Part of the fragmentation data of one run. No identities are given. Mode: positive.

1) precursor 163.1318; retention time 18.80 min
163.133  100
89.063  24
101.095  24
89.059  20
107.074  20
102.969  16
102.966  12
118.938  12

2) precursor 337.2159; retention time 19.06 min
337.216  100
59.065  69
59.075  16
235.903  10
58.887  5

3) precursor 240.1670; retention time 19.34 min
127.090  100
127.086  80
240.165  80
180.982  61
198.125  39
60.049  20

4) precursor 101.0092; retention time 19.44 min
59.064  100
59.070  61
59.060  39
60.047  39
83.088  39
55.072  20
56.984  20
59.050  20
59.957  20
60.054  20
72.081  20
101.008  20

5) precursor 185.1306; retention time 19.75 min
185.132  100
84.084  49
102.008  49
125.023  49
126.087  49
144.026  49
144.053  49

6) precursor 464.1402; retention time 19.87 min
447.114  100
464.144  100
464.135  89
447.123  85
447.108  77
447.103  58
447.135  42
431.080  23
431.098  23
447.094  23
447.342  23
429.085  19

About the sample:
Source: Homo sapiens
Preparation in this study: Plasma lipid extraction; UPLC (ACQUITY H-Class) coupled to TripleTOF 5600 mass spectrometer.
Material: plasma
Study: Comparable plasma lipid changes in patients with high-grade cervical intraepithelial neoplasia and patients with cervical cancer
Accession: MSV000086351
